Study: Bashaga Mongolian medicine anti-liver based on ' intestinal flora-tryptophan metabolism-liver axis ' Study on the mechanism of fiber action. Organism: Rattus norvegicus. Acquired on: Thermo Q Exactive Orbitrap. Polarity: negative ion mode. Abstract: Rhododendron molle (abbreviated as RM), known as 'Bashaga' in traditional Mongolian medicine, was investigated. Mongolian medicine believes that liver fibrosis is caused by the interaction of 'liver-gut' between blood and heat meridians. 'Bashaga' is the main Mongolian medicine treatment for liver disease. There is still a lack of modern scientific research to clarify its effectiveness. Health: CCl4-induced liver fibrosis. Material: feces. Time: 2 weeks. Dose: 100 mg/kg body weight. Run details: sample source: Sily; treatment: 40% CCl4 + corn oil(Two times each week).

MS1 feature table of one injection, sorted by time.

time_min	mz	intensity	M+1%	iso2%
10.57	705.5299	1.9e5	41	-
10.57	222.8402	1.8e5	-	-
10.57	267.9277	1.6e5	-	-
10.57	371.8606	5.4e4	-	-
10.57	418.9152	4.1e4	-	-
10.57	802.5597	4.1e4	-	-
10.57	203.9038	3.4e4	-	-
10.57	762.5326	3.4e4	-	-
10.57	255.9215	3.4e4	-	-
10.57	377.1058	3.2e4	-	-
10.57	122.0332	2.9e4	-	-
10.61	327.2327	2.4e5	-	-
10.61	512.1354	1.8e5	-	-
10.61	419.3169	1.1e5	-	-
10.61	382.2207	1.0e5	-	-
10.61	456.1606	8.4e4	-	-
10.61	425.1635	7.9e4	-	-
10.61	223.8403	5.3e4	-	-
10.61	302.9568	4.9e4	-	-
10.61	116.8933	4.4e4	-	-
10.61	130.0399	3.1e4	-	-
10.61	426.8010	3.0e4	-	-
10.64	465.3038	4.3e5	-	-
10.64	137.0231	1.6e5	-	-
10.64	399.1840	1.4e5	-	-
10.64	365.2305	1.3e5	-	-
10.64	397.1683	1.2e5	-	-
10.64	184.9150	1.2e5	-	-
10.64	265.9504	1.1e5	-	-
10.64	447.3477	1.1e5	-	-
10.64	497.2936	8.8e4	-	-
10.64	359.8625	7.6e4	-	-
10.64	427.1789	6.3e4	-	-
10.64	535.3090	4.9e4	-	-
10.64	306.8229	4.8e4	-	-
10.64	238.9314	4.2e4	-	-
10.64	477.3041	3.8e4	-	-
10.64	382.1308	3.6e4	-	-
10.68	454.3170	3.0e5	-	-
10.68	433.3320	2.4e5	37	-
10.68	429.2945	1.7e5	-	-
10.68	388.2853	1.2e5	-	-
10.68	370.9441	1.2e5	-	-
10.68	333.9379	1.2e5	-	-
10.68	116.9236	1.1e5	-	-
10.68	459.3478	8.1e4	-	-
10.68	321.0433	6.3e4	-	-
10.68	323.8131	5.9e4	-	-
10.68	387.9345	5.7e4	-	-
10.68	590.4498	5.0e4	-	-
10.68	251.0921	4.0e4	-	-
10.68	509.3299	4.0e4	-	-
10.68	700.9072	3.9e4	-	-
10.68	142.0398	3.9e4	-	-
10.68	438.9313	3.8e4	-	-
10.68	178.8389	3.4e4	-	-
10.71	115.9149	1.1e5	-	-
10.71	202.9055	7.9e4	-	-
10.71	469.9126	7.0e4	-	-
10.71	185.9679	6.6e4	-	-
10.71	225.1490	4.5e4	-	-
10.71	159.9852	4.1e4	-	-
10.75	163.1107	5.0e5	-	-
10.75	534.3578	2.9e5	-	-
10.75	354.3006	1.9e5	-	-
10.75	438.1200	1.1e5	-	-
10.75	193.0861	1.1e5	-	-
10.75	401.9250	7.6e4	-	-
10.75	316.9205	6.2e4	-	-
10.75	348.9624	3.6e4	-	-
10.75	314.8786	3.4e4	-	-
10.78	429.1944	1.2e5	-	-
10.78	286.8836	6.0e4	-	-
10.78	517.0751	5.2e4	-	-
10.78	144.9192	3.7e4	-	-
10.78	561.2878	2.8e4	-	-
10.82	426.3010	2.1e5	-	-
10.82	441.3126	6.6e4	-	-
10.82	519.0721	6.5e4	-	-
10.82	403.3213	3.8e4	-	-
10.85	132.8666	3.8e5	-	-
10.85	453.3007	3.4e5	-	-
10.85	488.1356	3.3e5	18	-
10.85	389.3060	2.4e5	20	-
10.85	134.8637	2.2e5	-	-
10.85	352.2853	2.1e5	-	-
10.85	303.2326	2.0e5	-	-
10.85	401.1634	1.7e5	-	-
10.85	475.3425	1.3e5	-	-
10.85	422.1320	1.2e5	-	-
10.85	136.8619	1.2e5	-	-
10.85	443.3159	9.8e4	-	-
10.85	527.3044	8.8e4	-	-
10.85	157.9695	7.5e4	-	-
10.85	762.5328	5.7e4	-	-
10.85	513.2880	5.1e4	-	-
10.85	415.3213	4.8e4	-	-
10.85	147.9618	4.7e4	-	-
10.85	224.8028	4.6e4	-	-
10.89	392.3162	3.5e5	29	-
10.89	461.3634	1.7e5	-	-
10.89	891.5668	1.6e5	46	-
10.89	492.2418	1.1e5	-	-
10.89	447.3475	8.6e4	-	-
10.89	935.5924	8.1e4	-	-
10.89	521.3827	6.8e4	-	-
10.89	117.0180	5.1e4	-	-
10.89	756.4138	4.8e4	-	-
10.89	213.0145	4.1e4	-	-
10.89	585.4150	3.4e4	-	-
10.92	426.1199	3.5e5	-	-
10.92	534.3578	3.0e5	-	-
10.92	847.5411	2.5e5	55	-
10.92	461.3272	2.0e5	26	-
10.92	339.1476	1.6e5	-	-
10.92	279.0092	1.3e5	-	-
10.92	221.0813	1.1e5	-	-
10.92	481.2573	3.7e4	-	-
10.96	310.2386	2.2e5	-	-
10.96	553.3197	8.2e4	-	-
10.96	541.3197	7.3e4	-	-
10.96	207.1019	4.2e4	-	-
10.99	455.3164	5.1e5	-	-
10.99	759.4884	5.0e5	38	15
10.99	803.5153	3.2e5	49	-
10.99	146.9205	1.6e5	-	-
10.99	178.8425	1.4e5	-	-
10.99	116.9237	1.2e5	-	-
10.99	479.3581	1.1e5	-	-
10.99	115.8858	9.7e4	-	-
10.99	353.2307	7.0e4	-	-
10.99	451.3062	6.8e4	-	-
10.99	116.8938	6.5e4	-	-
10.99	377.2726	6.3e4	-	-
10.99	523.3063	6.0e4	-	-
10.99	421.9413	4.9e4	-	-
10.99	331.9724	4.5e4	-	-
11.03	398.1317	5.2e5	24	-
11.03	118.9255	4.9e5	-	-
11.03	453.3947	4.5e5	27	5
11.03	299.2588	4.1e5	-	-
11.03	132.8989	3.9e5	-	-
11.03	195.9967	3.8e5	-	-
11.03	248.9600	3.3e5	-	-
11.03	517.2619	3.0e5	-	-
11.03	181.0708	2.4e5	-	-
11.03	739.4236	2.3e5	30	-
11.03	115.9150	2.2e5	-	-
11.03	539.3585	2.1e5	40	-
11.03	279.2325	2.1e5	-	-
11.03	316.9475	2.0e5	-	-
11.03	353.9540	2.0e5	-	-
11.03	301.0328	1.9e5	-	-
11.03	180.9720	1.9e5	-	-
11.03	187.9408	1.9e5	-	-
11.03	194.9049	1.9e5	-	-
11.03	231.9311	1.8e5	-	-
11.03	356.0467	1.8e5	-	-
11.03	589.4468	1.7e5	-	-
11.03	329.0278	1.5e5	-	-
11.03	695.3980	1.5e5	-	-
11.03	615.4949	1.5e5	52	-
11.03	328.0520	1.4e5	-	-
11.03	237.0610	1.4e5	-	-
11.03	209.0659	1.4e5	-	-
11.03	176.8423	1.3e5	-	-
11.03	651.3710	1.3e5	-	-
11.03	511.3081	1.3e5	-	-
11.03	136.0252	1.2e5	-	-
11.03	115.9250	1.1e5	-	-
11.03	263.9848	1.1e5	-	-
11.03	384.9354	1.1e5	-	-
11.03	783.4493	1.0e5	-	-
11.03	115.9525	1.0e5	-	-
11.03	445.3318	1.0e5	-	-
11.03	471.3476	1.0e5	-	-
11.03	399.1839	1.0e5	-	-
11.03	661.5254	9.4e4	-	-
11.03	160.9343	9.0e4	-	-
11.03	346.9966	8.8e4	-	-
11.03	511.2726	8.8e4	-	-
11.03	827.4753	8.2e4	-	-
11.03	431.1922	8.0e4	-	-
11.03	180.9993	7.4e4	-	-
11.03	609.4720	7.4e4	-	-
11.03	663.3560	7.1e4	-	-
11.03	265.1478	7.0e4	-	-
11.03	408.1607	7.0e4	-	-
11.03	303.0300	6.9e4	-	-
11.03	180.8392	6.9e4	-	-
11.03	495.3325	6.8e4	-	-
11.03	273.0379	6.3e4	-	-
11.03	442.0713	6.1e4	-	-
11.03	134.8881	5.2e4	-	-
11.03	705.5293	3.8e4	-	-
11.03	116.0340	3.3e4	-	-
11.03	871.5014	3.3e4	-	-
11.03	424.1559	3.0e4	-	-
11.03	280.9826	2.9e4	-	-
11.03	712.3869	2.9e4	-	-
